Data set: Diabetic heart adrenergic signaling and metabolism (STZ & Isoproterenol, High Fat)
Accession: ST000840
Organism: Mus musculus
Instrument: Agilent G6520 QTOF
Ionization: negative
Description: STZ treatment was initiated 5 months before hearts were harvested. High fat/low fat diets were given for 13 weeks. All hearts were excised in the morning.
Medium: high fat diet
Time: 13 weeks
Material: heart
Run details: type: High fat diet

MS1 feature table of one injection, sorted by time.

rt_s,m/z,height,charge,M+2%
133,581.940,1.2e3,-,-
133,691.501,1.1e3,-,-
133,1015.187,9.9e2,1,100
133,377.261,9.7e2,-,-
133,693.504,9.4e2,-,-
133,746.529,9.3e2,-,-
133,1164.218,9.2e2,-,-
133,362.266,9.1e2,-,-
133,201.026,8.9e2,-,-
134,445.345,3.3e3,-,-
134,753.521,2.6e3,1,75
134,689.490,2.5e3,1,61
134,701.562,2.3e3,-,-
134,709.524,2.1e3,-,-
134,734.514,1.8e3,-,-
134,613.396,1.6e3,-,-
134,366.234,1.3e3,-,-
134,993.914,8.9e2,-,-
134,771.536,8.6e2,-,-
134,842.935,8.5e2,-,-
135,935.583,1.4e3,1,69
135,1165.219,1.3e3,1,-
135,760.542,1.0e3,-,-
135,829.538,9.9e2,-,-
135,446.355,9.6e2,-,-
136,959.940,4.1e3,-,-
136,711.537,2.2e3,-,-
136,1121.659,1.7e3,-,-
136,849.607,1.7e3,-,-
136,1009.971,1.3e3,-,-
136,737.534,1.3e3,1,-
136,522.261,1.3e3,-,-
136,1091.203,9.8e2,1,-
137,661.461,3.2e3,1,-
137,729.496,2.9e3,1,-
137,702.576,2.7e3,-,-
137,991.916,2.2e3,1,-
137,674.557,2.0e3,-,-
137,711.912,1.9e3,-,-
137,698.575,1.4e3,-,-
137,371.051,1.4e3,-,-
137,824.949,9.6e2,-,-
138,757.523,2.9e3,1,-
138,1112.947,2.0e3,1,-
138,696.571,1.5e3,-,-
138,697.530,1.3e3,-,-
138,652.506,1.2e3,-,-
138,712.553,1.2e3,-,-
138,737.312,1.1e3,-,-
138,761.543,1.1e3,-,-
138,877.917,9.4e2,-,-
138,1161.954,8.7e2,-,-
138,638.187,8.3e2,-,-
139,841.935,4.1e3,-,-
139,674.561,2.0e3,-,-
139,123.999,2.0e3,-,-
139,1122.661,1.5e3,-,-
139,938.958,1.2e3,-,-
139,691.950,1.1e3,-,-
139,713.539,1.1e3,-,-
140,733.516,4.6e3,1,-
140,136.883,3.5e3,-,-
140,700.572,3.5e3,-,-
140,635.184,2.6e3,1,69
140,751.535,2.3e3,1,-
140,759.534,2.1e3,-,-
140,1159.951,1.9e3,-,-
140,735.532,1.8e3,-,-
140,1121.979,1.5e3,1,-
140,135.885,1.2e3,-,-
140,595.318,1.0e3,-,-
140,749.553,9.0e2,-,-
140,1124.658,8.5e2,-,-
141,321.059,3.5e3,-,-
141,285.083,2.6e3,-,-
141,395.075,1.7e3,-,-
141,663.476,1.5e3,-,-
141,461.170,1.5e3,-,-
141,666.537,1.5e3,-,-
141,613.874,1.2e3,-,-
141,581.935,1.1e3,-,-
141,745.896,8.6e2,-,-
142,93.028,4.1e3,-,-
142,515.130,1.7e3,-,-
142,565.291,1.2e3,-,-
142,594.318,9.0e2,-,-
143,316.083,3.3e3,-,-
143,367.227,3.3e3,-,-
143,516.283,2.3e3,-,-
143,519.089,1.5e3,-,-
143,317.081,1.4e3,-,-
143,205.024,1.1e3,-,-
144,476.293,3.4e3,-,-
144,331.250,2.9e3,-,-
144,146.072,2.9e3,-,-
144,562.312,2.2e3,-,-
144,1128.642,1.9e3,-,-
144,606.555,1.9e3,-,-
144,329.234,1.8e3,-,-
144,640.335,1.6e3,-,-
144,217.107,1.5e3,-,-
144,319.117,1.4e3,-,-
144,333.204,1.3e3,-,-
145,542.305,4.8e3,1,59
145,227.188,4.4e3,-,-
145,574.293,4.1e3,-,-
145,1051.614,3.9e3,1,-
145,599.294,3.2e3,-,-
145,600.302,3.0e3,-,-
145,952.534,3.0e3,1,-
145,551.293,2.9e3,-,-
145,990.548,2.5e3,1,-
145,1002.550,2.3e3,-,-
145,994.580,1.8e3,-,-
145,966.549,1.8e3,-,-
145,271.086,1.6e3,-,-
145,305.230,1.5e3,-,-
145,503.280,1.4e3,-,-
145,1016.563,1.4e3,-,-
145,488.258,1.3e3,-,-
145,465.106,1.3e3,-,-
145,446.178,1.2e3,-,-
145,654.350,1.2e3,-,-
145,477.290,1.2e3,-,-
145,864.538,1.2e3,-,-
145,968.568,1.1e3,-,-
145,415.287,1.1e3,-,-
145,816.546,1.1e3,-,-
145,746.502,9.9e2,-,-
145,967.566,8.8e2,-,-
145,416.303,8.7e2,-,-
146,472.306,4.4e3,-,-
146,1004.566,4.3e3,1,-
146,550.291,4.3e3,-,-
146,518.301,4.1e3,-,-
146,976.536,4.0e3,1,-
146,460.237,3.9e3,-,-
146,520.317,3.4e3,-,-
146,804.567,3.4e3,-,-
146,514.278,2.9e3,-,-
146,800.533,2.8e3,1,-
146,778.549,2.8e3,-,-
146,750.522,2.5e3,1,-
146,1018.579,2.5e3,1,-
146,820.570,2.2e3,1,-
146,954.547,2.2e3,-,-
146,981.568,1.7e3,1,-
146,818.554,1.7e3,-,-
146,299.240,1.6e3,-,-
146,748.513,1.5e3,-,-
146,992.562,1.5e3,-,-
146,187.075,1.4e3,-,-
146,594.336,1.4e3,-,-
146,490.271,1.3e3,-,-
146,289.044,1.3e3,-,-
146,995.599,1.2e3,-,-
146,199.159,1.2e3,-,-
146,527.288,1.1e3,-,-
146,449.244,9.7e2,-,-
147,492.289,4.2e3,-,-
147,468.229,3.9e3,1,-
147,267.183,3.8e3,-,-
147,928.534,3.7e3,1,-
147,271.212,3.7e3,-,-
147,224.056,3.4e3,-,-
147,957.564,3.3e3,-,-
147,570.323,3.2e3,-,-
147,918.552,2.9e3,1,-
147,124.992,2.7e3,-,-
147,970.578,2.6e3,1,-
147,942.553,2.0e3,-,-
147,944.566,2.0e3,1,-
147,242.068,1.9e3,-,-
147,972.595,1.9e3,1,-
147,478.290,1.9e3,-,-
147,470.290,1.8e3,-,-
147,451.262,1.7e3,-,-
147,448.262,1.6e3,-,-
147,744.520,1.6e3,-,-
147,664.350,1.3e3,-,-
147,838.524,1.3e3,-,-
147,764.508,1.2e3,-,-
147,271.089,1.0e3,-,-
147,888.534,9.5e2,-,-
147,145.005,9.3e2,-,-
148,930.549,4.7e3,1,-
148,974.610,4.2e3,1,-
148,1025.595,3.5e3,1,60
148,479.281,2.9e3,-,-
148,202.096,2.5e3,-,-
148,423.235,2.2e3,-,-
148,356.087,2.1e3,-,-
148,446.286,2.0e3,-,-
148,419.237,1.8e3,-,-
148,526.291,1.7e3,-,-
148,125.024,1.6e3,-,-
148,485.242,1.5e3,-,-
148,636.325,1.3e3,-,-
148,78.953,1.1e3,-,-
148,986.608,1.0e3,-,-
